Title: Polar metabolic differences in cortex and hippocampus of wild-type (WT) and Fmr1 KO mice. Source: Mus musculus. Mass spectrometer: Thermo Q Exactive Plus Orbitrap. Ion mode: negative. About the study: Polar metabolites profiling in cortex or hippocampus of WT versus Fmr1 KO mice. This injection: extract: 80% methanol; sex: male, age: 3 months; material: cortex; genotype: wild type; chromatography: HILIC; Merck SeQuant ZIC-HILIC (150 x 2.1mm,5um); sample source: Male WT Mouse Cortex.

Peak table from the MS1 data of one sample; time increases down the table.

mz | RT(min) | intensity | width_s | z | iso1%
239.871 | 12.41 | 8.2e4 | 39 | - | -
175.043 | 12.41 | 4.2e4 | 87 | - | -
312.850 | 12.41 | 3.6e4 | 23 | - | -
234.872 | 12.41 | 1.2e5 | 41 | - | -
236.870 | 12.43 | 8.3e4 | 38 | - | -
242.873 | 12.43 | 8.0e4 | 39 | - | -
286.057 | 12.43 | 5.9e4 | 21 | - | -
186.114 | 12.43 | 3.2e4 | 16 | - | -
159.893 | 12.43 | 3.1e4 | 19 | - | -
189.003 | 12.46 | 5.8e4 | 15 | - | -
228.089 | 12.46 | 4.5e4 | 3 | - | -
318.848 | 12.46 | 4.4e4 | 41 | - | -
315.849 | 12.46 | 3.6e4 | 24 | - | -
533.174 | 12.53 | 3.4e4 | 21 | 1 | 22
122.024 | 12.53 | 3.2e4 | 17 | - | -
110.024 | 12.55 | 1.8e5 | 9 | - | -
230.151 | 12.55 | 7.8e4 | 23 | - | -
162.957 | 12.55 | 4.0e4 | 25 | - | -
255.100 | 12.55 | 3.3e4 | 7 | - | -
304.068 | 12.55 | 3.2e4 | 16 | - | -
139.006 | 12.55 | 3.1e4 | 28 | - | -
216.135 | 12.55 | 3.0e4 | 7 | - | -
440.022 | 12.58 | 3.0e4 | 18 | - | -
303.055 | 12.60 | 1.8e5 | 16 | 1 | 20
203.088 | 12.60 | 3.8e4 | 28 | - | -
138.019 | 12.60 | 3.4e4 | 58 | - | -
244.167 | 12.60 | 3.0e4 | 20 | - | -
364.026 | 12.61 | 5.7e4 | 17 | - | -
130.040 | 12.63 | 3.0e5 | 10 | - | -
157.051 | 12.63 | 2.8e5 | 10 | - | -
92.024 | 12.63 | 2.7e5 | 6 | - | -
120.056 | 12.63 | 2.7e5 | 13 | - | -
159.067 | 12.63 | 2.5e5 | 10 | - | -
90.008 | 12.63 | 2.5e5 | 12 | - | -
171.067 | 12.63 | 2.4e5 | 13 | - | -
133.051 | 12.63 | 2.4e5 | 10 | - | -
150.066 | 12.63 | 2.3e5 | 9 | - | -
105.045 | 12.63 | 2.3e5 | 10 | - | -
175.062 | 12.63 | 2.2e5 | 10 | - | -
82.028 | 12.63 | 2.1e5 | 13 | - | -
107.024 | 12.63 | 2.1e5 | 6 | - | -
108.019 | 12.63 | 2.0e5 | 12 | - | -
124.050 | 12.63 | 1.8e5 | 9 | - | -
149.046 | 12.63 | 1.8e5 | 6 | - | -
123.055 | 12.63 | 1.7e5 | 10 | - | -
186.078 | 12.63 | 1.7e5 | 10 | - | -
110.024 | 12.63 | 1.7e5 | 10 | - | -
162.066 | 12.63 | 1.6e5 | 13 | - | -
147.067 | 12.63 | 1.6e5 | 13 | - | -
189.077 | 12.63 | 1.6e5 | 13 | - | -
160.051 | 12.63 | 1.6e5 | 10 | - | -
110.035 | 12.63 | 1.5e5 | 7 | - | -
93.008 | 12.63 | 1.5e5 | 10 | - | -
81.044 | 12.63 | 1.5e5 | 6 | - | -
172.062 | 12.63 | 1.5e5 | 10 | - | -
187.062 | 12.63 | 1.5e5 | 10 | - | -
82.040 | 12.63 | 1.4e5 | 10 | - | -
95.024 | 12.63 | 1.4e5 | 7 | - | -
125.035 | 12.63 | 1.4e5 | 6 | - | -
119.024 | 12.63 | 1.3e5 | 10 | - | -
133.040 | 12.63 | 1.3e5 | 10 | - | -
144.056 | 12.63 | 1.3e5 | 13 | - | -
177.077 | 12.63 | 1.2e5 | 9 | - | -
161.046 | 12.63 | 1.2e5 | 10 | - | -
173.046 | 12.63 | 1.2e5 | 12 | - | -
137.035 | 12.63 | 1.2e5 | 13 | - | -
202.073 | 12.63 | 1.2e5 | 13 | - | -
111.019 | 12.63 | 1.1e5 | 22 | - | -
216.089 | 12.63 | 1.1e5 | 12 | - | -
146.071 | 12.63 | 1.1e5 | 10 | - | -
190.073 | 12.63 | 1.1e5 | 9 | - | -
198.078 | 12.63 | 1.0e5 | 13 | - | -
146.035 | 12.63 | 1.0e5 | 10 | - | -
116.024 | 12.63 | 9.9e4 | 9 | - | -
201.077 | 12.63 | 9.9e4 | 10 | - | -
150.030 | 12.63 | 9.5e4 | 6 | - | -
184.062 | 12.63 | 9.1e4 | 9 | - | -
94.029 | 12.63 | 9.0e4 | 15 | - | -
96.008 | 12.63 | 8.6e4 | 13 | - | -
152.046 | 12.63 | 8.6e4 | 7 | - | -
164.046 | 12.63 | 8.5e4 | 9 | - | -
166.061 | 12.63 | 8.5e4 | 6 | - | -
213.089 | 12.63 | 8.2e4 | 6 | - | -
97.039 | 12.63 | 8.0e4 | 7 | - | -
214.073 | 12.63 | 8.0e4 | 9 | - | -
99.019 | 12.63 | 7.9e4 | 7 | - | -
120.019 | 12.63 | 7.8e4 | 6 | - | -
178.061 | 12.63 | 7.8e4 | 9 | - | -
158.046 | 12.63 | 7.7e4 | 9 | - | -
138.066 | 12.63 | 7.7e4 | 9 | - | -
135.055 | 12.63 | 7.6e4 | 12 | - | -
228.089 | 12.63 | 7.5e4 | 3 | - | -
108.055 | 12.63 | 7.4e4 | 6 | - | -
183.067 | 12.63 | 7.3e4 | 9 | - | -
123.019 | 12.63 | 7.1e4 | 10 | - | -
210.078 | 12.63 | 7.1e4 | 10 | - | -
174.066 | 12.63 | 7.0e4 | 10 | - | -
134.071 | 12.63 | 6.8e4 | 9 | - | -
162.078 | 12.63 | 6.5e4 | 6 | - | -
188.057 | 12.63 | 6.5e4 | 9 | - | -
86.023 | 12.63 | 6.5e4 | 9 | - | -
156.056 | 12.63 | 6.4e4 | 9 | - | -
196.062 | 12.63 | 6.4e4 | 17 | - | -
174.078 | 12.63 | 6.3e4 | 7 | - | -
138.030 | 12.63 | 6.2e4 | 6 | - | -
161.082 | 12.63 | 6.1e4 | 9 | - | -
158.071 | 12.63 | 5.8e4 | 9 | - | -
203.093 | 12.63 | 5.8e4 | 7 | - | -
151.050 | 12.63 | 5.7e4 | 9 | - | -
225.089 | 12.63 | 5.7e4 | 3 | - | -
135.030 | 12.63 | 5.7e4 | 9 | - | -
139.050 | 12.63 | 5.7e4 | 9 | - | -
169.051 | 12.63 | 5.6e4 | 7 | - | -
158.035 | 12.63 | 5.5e4 | 10 | - | -
135.067 | 12.63 | 5.4e4 | 6 | - | -
96.055 | 12.63 | 5.4e4 | 9 | - | -
140.046 | 12.63 | 5.4e4 | 9 | - | -
200.057 | 12.63 | 5.4e4 | 9 | - | -
199.062 | 12.63 | 5.3e4 | 9 | - | -
111.055 | 12.63 | 5.3e4 | 6 | - | -
113.034 | 12.63 | 5.2e4 | 19 | - | -
226.073 | 12.63 | 4.6e4 | 3 | - | -
165.077 | 12.63 | 4.5e4 | 10 | - | -
244.084 | 12.63 | 4.4e4 | 3 | - | -
127.050 | 12.63 | 4.3e4 | 17 | - | -
100.039 | 12.63 | 4.1e4 | 60 | - | -
167.057 | 12.63 | 4.1e4 | 16 | - | -
243.100 | 12.63 | 3.7e4 | 3 | - | -
177.041 | 12.63 | 3.7e4 | 9 | - | -
237.089 | 12.63 | 3.6e4 | 4 | - | -
229.084 | 12.63 | 3.6e4 | 4 | - | -
188.093 | 12.63 | 3.6e4 | 7 | - | -
230.105 | 12.63 | 3.4e4 | 3 | - | -
232.084 | 12.63 | 3.4e4 | 3 | - | -
241.084 | 12.63 | 3.4e4 | 10 | - | -
230.068 | 12.63 | 3.3e4 | 4 | - | -
242.104 | 12.63 | 3.3e4 | 3 | - | -
199.097 | 12.63 | 3.1e4 | 35 | - | -
224.094 | 12.63 | 3.0e4 | 4 | - | -
342.044 | 12.65 | 2.6e5 | 16 | 1 | 10
265.057 | 12.65 | 1.1e5 | 23 | 1 | 10
284.041 | 12.65 | 5.4e4 | 15 | - | -
243.081 | 12.65 | 3.2e4 | 20 | - | -
291.055 | 12.65 | 3.2e4 | 21 | - | -
103.058 | 12.65 | 3.0e4 | 17 | - | -
216.051 | 12.67 | 7.7e4 | 15 | - | -
185.090 | 12.67 | 7.6e4 | 26 | - | -
159.527 | 12.67 | 3.1e4 | 15 | - | -
121.028 | 12.70 | 2.7e5 | 51 | - | -
319.064 | 12.70 | 2.2e5 | 21 | - | -
287.039 | 12.70 | 3.7e4 | 22 | - | -
462.004 | 12.70 | 3.5e4 | 19 | - | -
219.066 | 12.72 | 3.1e4 | 25 | - | -
313.186 | 12.75 | 2.0e5 | 22 | - | -
139.006 | 12.75 | 3.2e4 | 77 | - | -
143.107 | 12.77 | 2.3e5 | 16 | - | -
131.035 | 12.82 | 1.1e5 | 9 | - | -
209.009 | 12.82 | 1.1e5 | 25 | - | -
162.959 | 12.82 | 6.8e4 | 19 | - | -
200.093 | 12.82 | 3.6e4 | 12 | - | -
116.024 | 12.82 | 3.4e4 | 9 | - | -
152.046 | 12.82 | 3.2e4 | 6 | - | -
151.050 | 12.82 | 3.1e4 | 7 | - | -
90.970 | 12.89 | 1.8e5 | 13 | - | -
131.034 | 12.89 | 5.1e4 | 10 | - | -
116.958 | 12.89 | 3.4e4 | 187 | - | -
152.926 | 12.92 | 3.1e4 | 31 | - | -
80.964 | 12.94 | 7.7e4 | 206 | - | -
121.028 | 13.01 | 2.5e5 | 22 | - | -
128.034 | 13.01 | 2.5e5 | 12 | - | -
143.107 | 13.01 | 2.3e5 | 7 | - | -
124.006 | 13.01 | 1.9e5 | 76 | - | -
328.059 | 13.04 | 5.7e4 | 197 | - | -
131.035 | 13.06 | 1.7e5 | 6 | - | -
134.035 | 13.06 | 1.5e5 | 10 | - | -
130.040 | 13.06 | 1.3e5 | 23 | - | -
118.040 | 13.06 | 1.3e5 | 15 | - | -
91.029 | 13.06 | 1.2e5 | 7 | - | -
189.077 | 13.06 | 8.0e4 | 12 | - | -
162.066 | 13.06 | 7.5e4 | 10 | - | -
202.073 | 13.06 | 7.1e4 | 6 | - | -
187.062 | 13.06 | 6.7e4 | 10 | - | -
144.056 | 13.06 | 6.6e4 | 9 | - | -
172.062 | 13.06 | 6.6e4 | 9 | - | -
149.046 | 13.06 | 6.0e4 | 9 | - | -
198.078 | 13.06 | 5.8e4 | 25 | - | -
177.077 | 13.06 | 5.5e4 | 10 | - | -
138.066 | 13.06 | 5.1e4 | 7 | - | -
216.089 | 13.06 | 5.0e4 | 6 | - | -
116.024 | 13.06 | 5.0e4 | 9 | - | -
188.057 | 13.06 | 4.5e4 | 4 | - | -
166.061 | 13.06 | 4.3e4 | 9 | - | -
184.062 | 13.06 | 4.2e4 | 9 | - | -
135.055 | 13.06 | 4.1e4 | 9 | - | -
200.093 | 13.06 | 3.9e4 | 7 | - | -
134.071 | 13.06 | 3.0e4 | 7 | - | -
120.019 | 13.06 | 3.0e4 | 7 | - | -
145.051 | 13.09 | 2.4e5 | 6 | - | -
83.024 | 13.09 | 2.0e5 | 7 | - | -
136.051 | 13.09 | 1.8e5 | 7 | - | -
148.051 | 13.09 | 1.7e5 | 10 | - | -
163.062 | 13.09 | 1.5e5 | 10 | - | -
121.051 | 13.09 | 1.4e5 | 10 | - | -
92.024 | 13.09 | 1.3e5 | 7 | - | -
133.051 | 13.09 | 1.2e5 | 9 | - | -
157.051 | 13.09 | 1.2e5 | 22 | - | -
175.062 | 13.09 | 1.1e5 | 10 | - | -
105.045 | 13.09 | 1.0e5 | 17 | - | -
147.067 | 13.09 | 9.3e4 | 10 | - | -
110.035 | 13.09 | 8.1e4 | 6 | - | -
124.050 | 13.09 | 7.2e4 | 7 | - | -
160.051 | 13.09 | 7.1e4 | 7 | - | -
186.078 | 13.09 | 6.7e4 | 22 | - | -
93.008 | 13.09 | 6.6e4 | 9 | - | -
173.046 | 13.09 | 5.3e4 | 7 | - | -
125.035 | 13.09 | 5.1e4 | 7 | - | -
146.035 | 13.09 | 4.8e4 | 9 | - | -
99.019 | 13.09 | 4.2e4 | 10 | - | -
139.050 | 13.09 | 4.0e4 | 6 | - | -
152.046 | 13.09 | 3.7e4 | 10 | - | -
123.019 | 13.09 | 3.5e4 | 7 | - | -
111.055 | 13.09 | 3.5e4 | 7 | - | -
96.055 | 13.09 | 3.3e4 | 6 | - | -
214.073 | 13.09 | 3.3e4 | 15 | - | -
153.066 | 13.09 | 3.3e4 | 31 | - | -
183.067 | 13.09 | 3.2e4 | 12 | - | -
174.078 | 13.09 | 3.2e4 | 6 | - | -
88.039 | 13.14 | 2.2e5 | 15 | - | -
271.082 | 13.14 | 3.2e4 | 20 | - | -
128.034 | 13.16 | 2.4e5 | 15 | - | -
131.035 | 13.16 | 1.3e5 | 9 | - | -
154.061 | 13.16 | 7.2e4 | 98 | - | -
201.113 | 13.16 | 3.8e4 | 10 | - | -
293.063 | 13.18 | 1.0e5 | 25 | - | -
155.946 | 13.18 | 8.8e4 | 172 | - | -
199.097 | 13.18 | 3.1e4 | 9 | - | -
253.077 | 13.19 | 3.8e4 | 20 | - | -
178.059 | 13.21 | 1.9e5 | 25 | - | -
235.079 | 13.21 | 1.1e5 | 25 | 1 | 10
174.101 | 13.21 | 4.8e4 | 22 | - | -
315.046 | 13.21 | 4.3e4 | 24 | - | -
369.198 | 13.23 | 1.5e5 | 17 | 1 | 12
229.062 | 13.23 | 4.3e4 | 19 | - | -
210.078 | 13.23 | 3.3e4 | 12 | - | -
135.055 | 13.23 | 3.0e4 | 13 | - | -
391.180 | 13.24 | 3.6e4 | 18 | - | -
156.077 | 13.26 | 9.1e4 | 25 | - | -
211.060 | 13.26 | 4.7e4 | 23 | - | -
174.954 | 13.28 | 1.1e5 | 215 | - | -
96.976 | 13.28 | 9.0e4 | 36 | - | -
301.051 | 13.28 | 6.3e4 | 25 | - | -
213.084 | 13.28 | 3.4e4 | 28 | - | -
121.028 | 13.30 | 2.8e5 | 23 | - | -
411.090 | 13.30 | 3.9e4 | 134 | - | -
113.023 | 13.30 | 3.5e4 | 20 | - | -
232.925 | 13.31 | 2.8e5 | 216 | - | -
162.957 | 13.33 | 4.0e4 | 35 | - | -
216.089 | 13.33 | 3.0e4 | 12 | - | -
131.035 | 13.35 | 8.6e4 | 7 | - | -
144.056 | 13.35 | 3.7e4 | 12 | - | -
135.029 | 13.35 | 3.3e4 | 13 | - | -
143.107 | 13.38 | 2.5e5 | 22 | - | -
128.034 | 13.38 | 2.4e5 | 20 | - | -
258.157 | 13.38 | 5.0e4 | 28 | 1 | 7
109.040 | 13.40 | 2.2e5 | 9 | - | -
145.061 | 13.40 | 4.1e4 | 160 | - | -
116.927 | 13.43 | 1.0e5 | 15 | - | -
94.992 | 13.45 | 1.2e5 | 102 | - | -
148.952 | 13.47 | 6.1e4 | 9 | - | -
150.937 | 13.52 | 3.0e4 | 20 | - | -
121.028 | 13.55 | 2.3e5 | 6 | - | -
196.928 | 13.55 | 4.0e4 | 108 | - | -
129.091 | 13.57 | 1.9e5 | 217 | - | -
83.024 | 13.57 | 1.7e5 | 22 | - | -
132.056 | 13.60 | 2.5e5 | 13 | 1 | 8
121.040 | 13.60 | 2.0e5 | 20 | 1 | 8
148.051 | 13.60 | 1.3e5 | 16 | - | -
122.035 | 13.60 | 1.2e5 | 16 | - | -
91.029 | 13.60 | 1.2e5 | 13 | - | -
92.024 | 13.60 | 9.2e4 | 18 | - | -
107.024 | 13.60 | 6.2e4 | 20 | - | -
124.050 | 13.60 | 5.7e4 | 18 | - | -
172.062 | 13.60 | 5.4e4 | 9 | - | -
131.035 | 13.62 | 1.4e5 | 9 | - | -
118.040 | 13.62 | 1.3e5 | 15 | - | -
134.035 | 13.62 | 9.8e4 | 16 | - | -
133.051 | 13.62 | 9.8e4 | 10 | - | -
175.062 | 13.62 | 8.6e4 | 18 | - | -
147.067 | 13.62 | 7.3e4 | 16 | - | -
144.056 | 13.62 | 6.9e4 | 12 | - | -
150.066 | 13.62 | 6.0e4 | 15 | - | -
160.051 | 13.62 | 5.9e4 | 10 | - | -
93.008 | 13.62 | 5.9e4 | 13 | - | -
161.045 | 13.62 | 5.8e4 | 48 | - | -
119.024 | 13.62 | 5.8e4 | 12 | - | -
133.040 | 13.62 | 5.4e4 | 9 | - | -
173.046 | 13.62 | 5.4e4 | 10 | - | -
201.077 | 13.62 | 5.4e4 | 9 | - | -
216.089 | 13.62 | 5.0e4 | 10 | - | -
149.046 | 13.62 | 4.9e4 | 16 | - | -
146.035 | 13.62 | 4.8e4 | 12 | - | -
146.071 | 13.62 | 4.4e4 | 18 | - | -
184.062 | 13.62 | 4.0e4 | 7 | - | -
195.905 | 13.62 | 3.9e4 | 23 | - | -
116.024 | 13.62 | 3.5e4 | 13 | - | -
190.073 | 13.62 | 3.4e4 | 9 | - | -
183.067 | 13.62 | 3.2e4 | 9 | - | -
164.046 | 13.62 | 3.2e4 | 15 | - | -
156.056 | 13.62 | 3.1e4 | 7 | - | -
135.055 | 13.62 | 3.0e4 | 12 | - | -
88.039 | 13.64 | 2.4e5 | 47 | - | -
116.927 | 13.64 | 1.2e5 | 25 | - | -
192.919 | 13.69 | 3.9e4 | 130 | - | -
213.143 | 13.69 | 3.0e4 | 38 | - | -
131.035 | 13.72 | 7.6e4 | 9 | - | -
99.019 | 13.72 | 3.6e4 | 9 | - | -
187.119 | 13.74 | 3.5e4 | 23 | - | -
78.958 | 13.79 | 2.9e5 | 38 | - | -
286.912 | 13.81 | 5.1e4 | 77 | - | -
131.035 | 13.86 | 5.3e4 | 6 | - | -
121.028 | 13.89 | 2.7e5 | 25 | - | -
162.960 | 13.91 | 1.2e5 | 38 | - | -
94.992 | 13.94 | 1.5e5 | 13 | - | -
143.107 | 13.96 | 2.4e5 | 25 | - | -
121.040 | 13.96 | 1.7e5 | 20 | - | -
96.976 | 13.96 | 8.3e4 | 88 | - | -
224.916 | 13.96 | 5.2e4 | 111 | - | -
138.940 | 13.96 | 3.5e4 | 57 | - | -
199.133 | 13.96 | 3.1e4 | 149 | - | -
128.034 | 13.99 | 2.1e5 | 23 | - | -
116.927 | 14.03 | 1.0e5 | 9 | - | -
121.028 | 14.08 | 2.6e5 | 23 | - | -
90.026 | 14.08 | 9.3e4 | 56 | - | -
674.774 | 14.08 | 5.5e4 | 4 | - | -
114.932 | 14.08 | 5.1e4 | 18 | - | -
639.206 | 14.08 | 4.1e4 | 10 | - | -
674.829 | 14.08 | 3.8e4 | 4 | - | -
109.040 | 14.11 | 2.8e5 | 12 | 1 | 7
143.107 | 14.11 | 2.3e5 | 10 | - | -
128.034 | 14.11 | 1.9e5 | 19 | - | -
83.024 | 14.11 | 1.9e5 | 12 | - | -
131.035 | 14.11 | 1.3e5 | 4 | - | -
91.029 | 14.11 | 1.2e5 | 15 | - | -
134.035 | 14.11 | 1.2e5 | 10 | - | -
118.040 | 14.11 | 1.0e5 | 7 | - | -
147.067 | 14.11 | 9.3e4 | 7 | - | -
162.066 | 14.11 | 6.8e4 | 9 | - | -
81.044 | 14.11 | 6.7e4 | 12 | - | -
95.024 | 14.11 | 6.1e4 | 12 | - | -
186.078 | 14.11 | 5.8e4 | 13 | - | -
146.071 | 14.11 | 4.2e4 | 6 | - | -
216.089 | 14.11 | 4.0e4 | 6 | - | -
138.066 | 14.11 | 3.6e4 | 10 | - | -
639.259 | 14.11 | 3.6e4 | 6 | - | -
190.073 | 14.11 | 3.3e4 | 10 | - | -
123.019 | 14.11 | 3.0e4 | 15 | - | -
122.035 | 14.13 | 1.5e5 | 10 | - | -
92.024 | 14.13 | 1.1e5 | 13 | - | -
130.040 | 14.13 | 1.1e5 | 10 | - | -
175.062 | 14.13 | 9.0e4 | 7 | - | -
187.062 | 14.13 | 6.2e4 | 7 | - | -
124.051 | 14.13 | 6.1e4 | 10 | - | -
125.035 | 14.13 | 5.8e4 | 12 | - | -
149.046 | 14.13 | 5.2e4 | 12 | - | -
202.073 | 14.13 | 5.2e4 | 12 | - | -
144.056 | 14.13 | 5.0e4 | 13 | - | -
172.062 | 14.13 | 5.0e4 | 15 | - | -
160.051 | 14.13 | 4.9e4 | 25 | - | -
146.035 | 14.13 | 4.9e4 | 7 | - | -
119.024 | 14.13 | 4.8e4 | 7 | - | -
93.008 | 14.13 | 4.7e4 | 18 | - | -
177.077 | 14.13 | 4.7e4 | 9 | - | -
164.046 | 14.13 | 4.7e4 | 7 | - | -
173.046 | 14.13 | 4.6e4 | 6 | - | -
116.024 | 14.13 | 4.1e4 | 7 | - | -
133.040 | 14.13 | 4.1e4 | 7 | - | -
152.046 | 14.13 | 3.4e4 | 15 | - | -
158.046 | 14.13 | 3.2e4 | 10 | - | -
148.961 | 14.16 | 3.2e4 | 63 | - | -
131.035 | 14.18 | 5.0e4 | 7 | - | -
210.931 | 14.20 | 4.2e4 | 130 | - | -
674.885 | 14.20 | 3.5e4 | 9 | - | -
74.992 | 14.23 | 1.0e5 | 229 | - | -
116.927 | 14.25 | 1.2e5 | 12 | - | -
313.931 | 14.28 | 5.0e4 | 140 | - | -
233.924 | 14.33 | 4.8e4 | 159 | - | -
122.024 | 14.33 | 3.2e4 | 35 | - | -
310.902 | 14.35 | 4.7e4 | 116 | - | -
143.107 | 14.37 | 2.6e5 | 18 | - | -
116.927 | 14.37 | 1.9e5 | 7 | - | -
91.029 | 14.37 | 1.0e5 | 20 | - | -
131.035 | 14.37 | 8.3e4 | 12 | - | -
292.892 | 14.37 | 6.5e4 | 175 | - | -
234.921 | 14.37 | 3.2e4 | 28 | - | -
146.071 | 14.37 | 3.1e4 | 12 | - | -
88.039 | 14.40 | 2.1e5 | 20 | - | -
78.958 | 14.42 | 2.3e5 | 20 | - | -
112.050 | 14.47 | 2.6e5 | 7 | - | -
208.934 | 14.50 | 8.9e4 | 213 | - | -
116.927 | 14.52 | 2.6e5 | 6 | - | -
